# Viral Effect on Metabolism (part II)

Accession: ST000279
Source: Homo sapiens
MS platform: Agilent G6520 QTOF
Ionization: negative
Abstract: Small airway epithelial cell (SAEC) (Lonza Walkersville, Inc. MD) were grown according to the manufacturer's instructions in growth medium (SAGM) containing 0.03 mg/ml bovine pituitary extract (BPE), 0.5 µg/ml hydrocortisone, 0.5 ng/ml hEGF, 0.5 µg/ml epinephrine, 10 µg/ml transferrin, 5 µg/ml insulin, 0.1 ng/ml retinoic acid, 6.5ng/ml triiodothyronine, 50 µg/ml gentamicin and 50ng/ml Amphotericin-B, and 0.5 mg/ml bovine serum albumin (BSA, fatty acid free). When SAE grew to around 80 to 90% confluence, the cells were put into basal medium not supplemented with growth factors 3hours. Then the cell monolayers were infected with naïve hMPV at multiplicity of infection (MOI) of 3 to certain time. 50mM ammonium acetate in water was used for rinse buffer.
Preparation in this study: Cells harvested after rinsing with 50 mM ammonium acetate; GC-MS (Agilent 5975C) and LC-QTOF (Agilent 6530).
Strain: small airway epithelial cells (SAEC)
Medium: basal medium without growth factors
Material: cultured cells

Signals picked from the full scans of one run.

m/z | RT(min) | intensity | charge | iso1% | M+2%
416.265 | 5.07 | 1.2e3 | - | - | -
345.089 | 5.11 | 2.2e3 | - | - | -
623.320 | 5.11 | 1.5e3 | - | - | -
374.122 | 5.11 | 1.3e3 | - | - | -
607.379 | 5.11 | 1.2e3 | - | - | -
397.137 | 5.11 | 1.2e3 | - | - | -
594.963 | 5.12 | 1.8e3 | - | - | -
204.913 | 5.12 | 1.2e3 | - | - | -
285.266 | 5.12 | 1.1e3 | - | - | -
429.165 | 5.14 | 3.0e3 | - | - | -
374.129 | 5.14 | 1.5e3 | - | - | -
316.062 | 5.14 | 1.2e3 | - | - | -
226.069 | 5.14 | 1.1e3 | - | - | -
241.038 | 5.16 | 3.6e3 | - | - | -
248.049 | 5.16 | 2.1e3 | - | - | -
444.972 | 5.16 | 1.9e3 | - | - | -
868.605 | 5.16 | 1.5e3 | 1 | 58 | -
352.856 | 5.16 | 1.1e3 | - | - | -
261.054 | 5.17 | 2.8e3 | - | - | -
257.047 | 5.17 | 1.4e3 | - | - | -
301.070 | 5.17 | 1.3e3 | - | - | -
271.026 | 5.17 | 1.1e3 | - | - | -
263.042 | 5.19 | 2.1e3 | - | - | -
416.155 | 5.19 | 1.3e3 | - | - | -
135.971 | 5.19 | 1.1e3 | - | - | -
341.027 | 5.21 | 1.4e3 | - | - | -
388.132 | 5.21 | 1.2e3 | - | - | -
414.252 | 5.21 | 1.1e3 | - | - | -
269.247 | 5.22 | 1.5e3 | - | - | -
226.072 | 5.22 | 1.3e3 | - | - | -
347.084 | 5.22 | 1.3e3 | - | - | -
866.587 | 5.22 | 1.2e3 | 1 | 61 | -
269.044 | 5.22 | 1.2e3 | - | - | -
405.102 | 5.22 | 1.1e3 | - | - | -
870.621 | 5.24 | 1.9e3 | 1 | 57 | -
644.958 | 5.24 | 1.8e3 | - | - | -
327.012 | 5.24 | 1.4e3 | - | - | -
862.554 | 5.24 | 1.1e3 | 1 | 53 | -
455.119 | 5.24 | 1.1e3 | - | - | -
275.105 | 5.26 | 2.0e3 | - | - | -
344.982 | 5.26 | 1.6e3 | - | - | -
174.956 | 5.26 | 1.5e3 | - | - | -
341.031 | 5.26 | 1.3e3 | - | - | -
607.383 | 5.26 | 1.1e3 | - | - | -
243.171 | 5.27 | 2.0e3 | - | - | -
229.155 | 5.27 | 1.8e3 | - | - | -
864.572 | 5.27 | 1.1e3 | - | - | -
255.026 | 5.29 | 1.6e3 | - | - | -
262.073 | 5.29 | 1.5e3 | - | - | -
149.043 | 5.29 | 1.2e3 | - | - | -
325.021 | 5.31 | 2.6e3 | - | - | -
834.525 | 5.32 | 3.5e3 | 1 | 56 | -
744.952 | 5.32 | 1.9e3 | - | - | -
234.047 | 5.32 | 1.6e3 | - | - | -
311.168 | 5.32 | 1.6e3 | - | - | -
293.099 | 5.32 | 1.3e3 | - | - | -
571.286 | 5.34 | 1.8e3 | - | - | -
233.000 | 5.34 | 1.5e3 | - | - | -
307.012 | 5.34 | 1.5e3 | - | - | -
165.020 | 5.34 | 1.2e3 | - | - | -
798.562 | 5.36 | 1.5e3 | - | - | -
341.026 | 5.36 | 1.3e3 | - | - | -
494.968 | 5.37 | 2.1e3 | - | - | -
115.041 | 5.37 | 1.8e3 | - | - | -
447.271 | 5.37 | 1.3e3 | - | - | -
187.133 | 5.39 | 2.6e3 | - | - | -
337.235 | 5.39 | 2.5e3 | - | - | -
293.095 | 5.41 | 1.5e3 | - | - | -
269.043 | 5.41 | 1.1e3 | - | - | -
832.509 | 5.41 | 1.1e3 | 1 | 69 | -
289.076 | 5.41 | 1.1e3 | - | - | -
339.034 | 5.42 | 2.3e3 | - | - | -
135.971 | 5.42 | 1.2e3 | - | - | -
132.997 | 5.42 | 1.1e3 | - | - | -
365.264 | 5.44 | 1.7e3 | 1 | 30 | -
419.242 | 5.44 | 1.3e3 | - | - | -
341.029 | 5.44 | 1.1e3 | - | - | -
286.102 | 5.47 | 2.9e3 | - | - | -
694.955 | 5.47 | 1.6e3 | - | - | -
347.007 | 5.47 | 1.3e3 | - | - | -
774.559 | 5.51 | 2.2e3 | - | - | -
772.544 | 5.51 | 1.8e3 | - | - | -
280.985 | 5.52 | 3.3e3 | - | - | -
394.975 | 5.54 | 1.9e3 | - | - | -
279.085 | 5.54 | 1.4e3 | - | - | -
343.098 | 5.54 | 1.2e3 | - | - | -
448.262 | 5.54 | 1.1e3 | - | - | -
307.008 | 5.56 | 1.3e3 | - | - | -
248.052 | 5.56 | 1.3e3 | - | - | -
220.067 | 5.56 | 1.2e3 | - | - | -
791.552 | 5.57 | 2.6e3 | - | - | -
826.500 | 5.59 | 2.2e3 | 1 | 49 | -
770.531 | 5.59 | 1.3e3 | 1 | 57 | -
291.101 | 5.59 | 1.2e3 | - | - | -
325.183 | 5.61 | 1.8e3 | - | - | -
379.078 | 5.61 | 1.2e3 | - | - | -
691.975 | 5.61 | 1.2e3 | - | - | -
846.493 | 5.61 | 1.1e3 | 1 | 49 | 66
289.072 | 5.62 | 1.1e3 | - | - | -
824.488 | 5.64 | 1.7e3 | - | - | -
265.027 | 5.64 | 1.2e3 | - | - | -
129.088 | 5.69 | 2.4e3 | - | - | -
480.969 | 5.69 | 1.4e3 | - | - | -
430.974 | 5.70 | 2.2e3 | - | - | -
806.494 | 5.70 | 1.1e3 | - | - | -
311.168 | 5.72 | 1.9e3 | - | - | -
183.008 | 5.72 | 1.5e3 | - | - | -
194.985 | 5.72 | 1.4e3 | - | - | -
301.075 | 5.72 | 1.2e3 | - | - | -
305.030 | 5.74 | 1.2e3 | - | - | -
287.099 | 5.74 | 1.1e3 | - | - | -
137.026 | 5.77 | 1.4e3 | - | - | -
279.082 | 5.79 | 1.2e3 | - | - | -
783.496 | 5.80 | 3.5e3 | - | - | -
301.070 | 5.80 | 2.0e3 | - | - | -
352.040 | 5.80 | 1.8e3 | - | - | -
798.470 | 5.84 | 2.6e3 | 1 | 48 | -
135.032 | 5.84 | 2.0e3 | - | - | -
257.045 | 5.84 | 1.4e3 | - | - | -
289.077 | 5.84 | 1.2e3 | - | - | -
673.482 | 5.84 | 1.2e3 | 1 | 49 | -
744.516 | 5.85 | 2.0e3 | 1 | 56 | -
242.176 | 5.90 | 1.8e3 | - | - | -
347.011 | 5.90 | 1.3e3 | - | - | -
265.023 | 5.90 | 1.3e3 | - | - | -
125.008 | 5.90 | 1.1e3 | - | - | -
294.982 | 5.90 | 1.1e3 | - | - | -
780.477 | 5.92 | 2.4e3 | - | - | -
194.987 | 5.95 | 1.2e3 | - | - | -
343.084 | 5.95 | 1.2e3 | - | - | -
366.053 | 5.99 | 2.3e3 | - | - | -
719.503 | 5.99 | 2.1e3 | 1 | 35 | -
781.478 | 5.99 | 1.4e3 | - | - | -
192.068 | 5.99 | 1.3e3 | - | - | -
372.108 | 6.00 | 2.5e3 | 1 | 31 | -
894.944 | 6.00 | 1.5e3 | - | - | -
287.102 | 6.00 | 1.2e3 | - | - | -
756.476 | 6.04 | 1.9e3 | 1 | 43 | -
289.074 | 6.04 | 1.2e3 | - | - | -
257.046 | 6.07 | 1.5e3 | - | - | -
803.560 | 6.07 | 1.4e3 | - | - | -
416.267 | 6.07 | 1.1e3 | - | - | -
755.461 | 6.09 | 1.6e3 | - | - | -
802.558 | 6.12 | 2.7e3 | - | - | -
248.056 | 6.12 | 1.1e3 | - | - | -
800.541 | 6.14 | 2.0e3 | - | - | -
730.464 | 6.17 | 2.3e3 | 1 | 49 | -
233.002 | 6.17 | 1.7e3 | - | - | -
269.043 | 6.17 | 1.5e3 | - | - | -
794.949 | 6.19 | 2.3e3 | - | - | -
174.958 | 6.19 | 1.1e3 | - | - | -
754.463 | 6.20 | 1.9e3 | - | - | -
262.076 | 6.20 | 1.3e3 | - | - | -
138.941 | 6.22 | 2.0e3 | - | - | -
242.178 | 6.22 | 1.7e3 | - | - | -
448.262 | 6.24 | 1.1e3 | - | - | -
774.529 | 6.25 | 1.6e3 | - | - | -
377.081 | 6.25 | 1.2e3 | - | - | -
581.366 | 6.25 | 1.2e3 | - | - | -
244.988 | 6.27 | 1.2e3 | - | - | -
230.987 | 6.29 | 3.6e3 | - | - | -
188.938 | 6.29 | 1.4e3 | - | - | -
132.997 | 6.29 | 1.4e3 | - | - | -
344.982 | 6.29 | 1.3e3 | - | - | -
334.145 | 6.29 | 1.3e3 | - | - | -
220.065 | 6.30 | 1.3e3 | - | - | -
248.051 | 6.32 | 1.6e3 | - | - | -
289.073 | 6.34 | 1.2e3 | - | - | -
330.983 | 6.37 | 2.3e3 | - | - | -
233.002 | 6.37 | 1.8e3 | - | - | -
116.962 | 6.39 | 2.7e3 | - | - | -
174.059 | 6.40 | 1.9e3 | - | - | -
248.053 | 6.40 | 1.4e3 | - | - | -
305.028 | 6.40 | 1.3e3 | - | - | -
263.042 | 6.42 | 2.4e3 | - | - | -
176.983 | 6.42 | 2.1e3 | - | - | -
301.070 | 6.44 | 1.2e3 | - | - | -
181.070 | 6.45 | 1.4e3 | - | - | -
134.973 | 6.45 | 1.1e3 | - | - | -
263.102 | 6.45 | 1.1e3 | - | - | -
704.448 | 6.47 | 1.4e3 | - | - | -
115.076 | 6.49 | 2.1e3 | - | - | -
265.027 | 6.49 | 1.5e3 | - | - | -
232.923 | 6.49 | 1.4e3 | - | - | -
607.381 | 6.49 | 1.3e3 | - | - | -
190.052 | 6.50 | 1.2e3 | - | - | -
164.035 | 6.52 | 3.3e3 | - | - | -
265.031 | 6.52 | 1.5e3 | - | - | -
174.956 | 6.52 | 1.2e3 | - | - | -
325.022 | 6.54 | 2.8e3 | 1 | 23 | 44
199.170 | 6.54 | 1.7e3 | - | - | -
271.016 | 6.54 | 1.2e3 | - | - | -
307.016 | 6.55 | 1.3e3 | - | - | -
275.105 | 6.57 | 1.8e3 | - | - | -
276.048 | 6.57 | 1.4e3 | - | - | -
345.090 | 6.59 | 2.2e3 | - | - | -
188.939 | 6.59 | 1.2e3 | - | - | -
165.024 | 6.59 | 1.2e3 | - | - | -
136.937 | 6.60 | 2.2e3 | - | - | -
255.028 | 6.62 | 2.1e3 | - | - | -
